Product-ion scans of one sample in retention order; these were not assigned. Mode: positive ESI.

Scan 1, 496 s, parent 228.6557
strong (>30%): 98.9800 128.9503 131.0019 191.9413 214.0211
medium (5-30%): 105.0724 149.0087 167.0242 184.0961 190.0436

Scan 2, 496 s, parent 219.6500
strong (>30%): 98.9746 112.9936 131.0034 149.0136
medium (5-30%): 97.0158 100.9979 109.1027 132.0046 167.0280 201.0521

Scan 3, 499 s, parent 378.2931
strong (>30%): 112.0284 131.0040 247.1551 312.9103 323.2270 331.2263 341.2446
medium (5-30%): 245.0820 254.2006 339.2231

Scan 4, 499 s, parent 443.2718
strong (>30%): 323.2282 341.2390 342.2363 359.2506
medium (5-30%): 282.8167 324.2420 331.2263 341.3683 363.1801 389.2791

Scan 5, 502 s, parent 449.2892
strong (>30%): 90.9796 329.2403 381.3022 382.3049
medium (5-30%): 157.0341 335.2224 361.1954 369.8783 370.2496 391.1347

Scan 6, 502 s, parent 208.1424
strong (>30%): 98.9752 100.9893 131.0038 149.1086
medium (5-30%): 112.9908 150.8904

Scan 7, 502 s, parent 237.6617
strong (>30%): 131.0036 149.0130
medium (5-30%): 97.1001 98.9752 112.9930 113.1389 132.0044 136.0838 167.0206 171.8738

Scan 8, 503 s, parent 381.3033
strong (>30%): 112.0276 114.0234 131.0018 149.0135 223.0565 323.2309 324.2306 341.2383 359.2535
medium (5-30%): 325.2390

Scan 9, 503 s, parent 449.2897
strong (>30%): 329.2434 359.2491 361.7554 381.3051
medium (5-30%): 90.9829 125.0902 213.1166 227.1194 381.3567 435.2714

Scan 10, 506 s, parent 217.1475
strong (>30%): 95.0868 131.0015 149.0139
medium (5-30%): 98.9800 100.9919 112.9903 132.9447 167.0217 203.1458

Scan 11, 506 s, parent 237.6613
strong (>30%): 112.9932 131.0032 149.0159
medium (5-30%): 95.0858 98.9781 109.0985 166.1073 167.0294 196.9253 204.1454

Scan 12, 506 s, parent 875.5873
strong (>30%): 158.9668 381.3024 382.3048
medium (5-30%): 184.0716 403.2715 467.2717 637.3602 690.7368 759.7320 810.5864

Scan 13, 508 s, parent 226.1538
strong (>30%): 114.0914 131.0024 143.9930 148.0994 149.0125 173.9071 183.0930 191.9413 200.9449 221.1487

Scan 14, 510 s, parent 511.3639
strong (>30%): 511.3643
medium (5-30%): 138.0597 181.0815 198.9637 277.0893 282.3136 359.2463 381.3256 402.8999 427.2495

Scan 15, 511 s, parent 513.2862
strong (>30%): 511.3633
medium (5-30%): 153.0568 198.9908 209.0887 255.1311 384.8521 397.1958 400.8750 511.5618 513.2910

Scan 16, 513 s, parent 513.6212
strong (>30%): 511.3679 511.5664
medium (5-30%): 123.0441 269.9569 332.3029 352.9409 381.3067 402.8600 424.8832 513.6184

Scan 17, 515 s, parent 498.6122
strong (>30%): 133.0870 158.9684 226.9544 253.1070 407.8525 496.3280
medium (5-30%): 139.0765 329.2552 362.9336 390.8676

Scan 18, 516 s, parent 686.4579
strong (>30%): 243.1262 274.1586 290.1226 327.2216 329.1288 356.9340 397.2593 434.9019 575.8831 649.0801

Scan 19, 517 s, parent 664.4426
strong (>30%): 121.0106 158.9703 216.9220 226.9563 294.9459 414.8476 532.9069 549.3413 556.0694 664.4414

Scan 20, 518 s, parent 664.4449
strong (>30%): 174.9427 184.0718 191.1343 214.1027 220.9267 317.2013 326.2970 381.3026 437.2084 664.4528

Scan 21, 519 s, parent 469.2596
strong (>30%): 163.0181 214.2483 262.9308 265.9673 286.8876 313.3390 325.1728 332.9635 363.9010 466.5134

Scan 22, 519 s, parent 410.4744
strong (>30%): 410.4759
medium (5-30%): 140.9651 184.0742 186.2219 190.9363 243.2911 319.2086 341.2470 366.4148
weak (<5%): 104.1076

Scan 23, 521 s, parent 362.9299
strong (>30%): 134.0969 145.0634 205.9951 217.9903 226.9585 230.0652 240.0637 250.1868 269.3098 300.8920

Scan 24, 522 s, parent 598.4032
strong (>30%): 226.9504 598.4011
medium (5-30%): 133.9863 207.1163 403.7632 421.2483 472.8234 504.8061 505.1968 572.6639

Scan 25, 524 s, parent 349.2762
strong (>30%): 184.0745 223.0944 264.2701 265.2752 292.9090
medium (5-30%): 142.9356 173.1232 240.2981 336.9701 347.2547

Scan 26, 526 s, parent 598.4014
strong (>30%): 99.0810 167.0988 226.9515 257.1665 271.1222 295.1613 460.8651 490.8208 512.2352 598.4006

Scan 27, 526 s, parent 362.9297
strong (>30%): 158.9675 176.9781 226.9568 229.0159 269.2968 297.1855 300.8899 360.2466 361.1538 361.2824

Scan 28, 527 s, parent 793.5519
strong (>30%): 666.4922 725.5647 726.5649
medium (5-30%): 158.9653 179.1211 266.2875 415.2652 667.4863 668.4960 728.5391

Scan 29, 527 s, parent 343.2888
strong (>30%): 125.0004 176.0315 184.0745 218.9169 251.0910 256.0092 264.2768 264.2846 265.2746 301.2166

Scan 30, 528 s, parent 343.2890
strong (>30%): 140.9652 162.9382 165.0445 184.0768 236.9104 264.2701 278.8977 318.0526
medium (5-30%): 240.2426 285.1374

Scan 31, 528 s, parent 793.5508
strong (>30%): 666.5008 725.5615 726.5682
medium (5-30%): 133.0824 226.9580 308.3006 404.9278 543.4905 667.5105 694.7334

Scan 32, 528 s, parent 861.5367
strong (>30%): 184.0733 666.4838 725.5667 726.5684
medium (5-30%): 146.9850 164.0183 262.2632 630.8203 672.8145 727.5865

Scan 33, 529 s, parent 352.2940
strong (>30%): 184.0752 264.2706
medium (5-30%): 107.0482 125.0010 185.0776 226.9545 265.2750 301.1751 302.0600 302.2156

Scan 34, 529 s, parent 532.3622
strong (>30%): 532.3660
medium (5-30%): 174.9400 262.9316 276.1294 389.2831 394.3017 431.8485 484.9304 497.2171 513.2897

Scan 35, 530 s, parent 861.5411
strong (>30%): 666.4872 725.5668 726.5630 727.5580
medium (5-30%): 231.1018 471.2408 516.2698 728.5498 796.6053 859.7587

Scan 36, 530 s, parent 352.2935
strong (>30%): 184.0756 264.2713
medium (5-30%): 95.0868 124.9998 158.9628 185.0740 256.2624 263.1240 265.2747 295.2741

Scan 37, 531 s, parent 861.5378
strong (>30%): 147.1008 184.0679 569.1641 666.4995 701.7224 718.7526 725.5607 726.5706 727.5295 824.4850

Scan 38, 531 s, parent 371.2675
strong (>30%): 133.1008 252.1549 282.1744 307.2531 323.2263 330.2635 341.2406 362.3499 369.2699 369.4324

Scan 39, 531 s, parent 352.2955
strong (>30%): 184.0759 264.2729
medium (5-30%): 98.0496 109.0985 125.0039 186.0795 257.2654 265.2744 266.2770 318.2052

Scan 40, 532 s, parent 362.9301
strong (>30%): 123.1214 158.9669 226.9589 301.8974 320.9126 323.2233 338.9165 341.2304 341.2583 345.2415

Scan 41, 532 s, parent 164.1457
strong (>30%): 118.0644 134.0947 135.1054 146.0862 149.1241
medium (5-30%): 120.0869 131.0788 136.1109 148.1144 150.1189

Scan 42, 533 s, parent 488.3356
strong (>30%): 488.3368
medium (5-30%): 208.9505 226.9496 240.9256 313.2615 313.7584 427.2865 443.1375 485.3802 486.2285

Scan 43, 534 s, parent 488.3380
strong (>30%): 488.3388
medium (5-30%): 218.9227 225.1442 226.9497 240.9248 249.1616 281.8736 376.8887 389.3449 409.2242

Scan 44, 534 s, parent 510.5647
strong (>30%): 510.5648
medium (5-30%): 164.9371 254.2941 321.1301 371.2711 485.8029 491.2662 492.5606 507.6915 508.5887

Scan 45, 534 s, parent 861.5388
strong (>30%): 725.5672 726.5635
medium (5-30%): 184.0718 247.1708 465.7958 620.9124 702.4026 706.4592 727.5760 738.4241

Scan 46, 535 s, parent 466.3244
strong (>30%): 128.9593 129.9874 133.0939 262.9222 265.9661 329.2414 350.8539 397.2355 464.5082 466.3242

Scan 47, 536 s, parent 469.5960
strong (>30%): 158.1158 223.0974 319.2000 321.2157 360.0654 369.2623 436.8548 466.8257 467.3203 467.3427

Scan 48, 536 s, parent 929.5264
strong (>30%): 725.5651 726.5743 727.5676
medium (5-30%): 226.9509 231.1593 640.2927 666.4778 766.6981 791.7523 793.7640

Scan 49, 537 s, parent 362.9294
strong (>30%): 158.9631 226.9494
medium (5-30%): 230.0592 278.9010 295.8798 300.8782 302.2122 317.1801 360.3751 361.2748

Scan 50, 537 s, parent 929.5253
strong (>30%): 133.0824 150.1237 326.0706 380.9875 546.8253 586.8044 725.5613 726.5638 727.5803 793.5530

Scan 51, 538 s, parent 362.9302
strong (>30%): 149.1305 158.9692 179.1025 226.9507 230.0682 231.0867 300.8903 318.2159 361.1916
medium (5-30%): 249.1490

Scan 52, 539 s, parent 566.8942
strong (>30%): 158.9643 166.0996 226.9500
medium (5-30%): 119.0895 227.9568 323.2520 323.8570 343.2130 431.0548 542.4872

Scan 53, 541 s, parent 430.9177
strong (>30%): 158.9679 226.9555 300.8981
medium (5-30%): 181.0012 282.8726 285.9950 329.2480 428.2620 428.7523 429.3830

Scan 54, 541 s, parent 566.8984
strong (>30%): 158.9645 226.9514
medium (5-30%): 221.1190 234.0062 269.3033 300.8920 363.1952 368.8914 390.8356 542.6449

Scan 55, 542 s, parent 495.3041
strong (>30%): 158.9667 495.3042
medium (5-30%): 107.9706 240.9186 300.9093 332.8618 362.8615 370.8472 403.2515 478.5399

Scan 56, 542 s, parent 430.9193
strong (>30%): 158.9651 226.9529
medium (5-30%): 109.0996 133.0870 342.2477 357.1521 368.8761 391.1741 428.3279 429.3206

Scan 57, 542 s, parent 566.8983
strong (>30%): 158.9646 226.9538
medium (5-30%): 200.9477 305.1497 406.8363 409.1518 425.8150 473.2995 474.8248 542.6403

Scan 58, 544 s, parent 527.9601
strong (>30%): 140.0710 158.9628 254.1498 329.1866 489.3185 515.2800 524.6155 525.3442 526.2205 527.9614

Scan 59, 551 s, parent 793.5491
strong (>30%): 184.0783 217.0745 226.9542 343.2499 605.5590 650.7747 667.4808 725.5594 726.5621 726.7407

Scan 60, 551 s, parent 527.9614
strong (>30%): 193.0901 200.9477 292.2315 469.2642 525.6284 526.2720 527.9626
medium (5-30%): 415.8615 441.1832 494.7793

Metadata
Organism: Homo sapiens
Instrument: maXis
Preparation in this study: Mucus samples analysed by UPLC-MS/MS on a maXis QTOF instrument.
Study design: Mucus samples from cystic fibrosis patients (paired lung and sinus), non-CF sinusitis patients and healthy controls were profiled by LC-MS/MS. The design allows comparing sample site (lung vs sinus) within patients.
Sample: material: sinus mucus
Data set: CF sinusitis samples
Keywords: cystic fibrosis, sinusitis, sputum
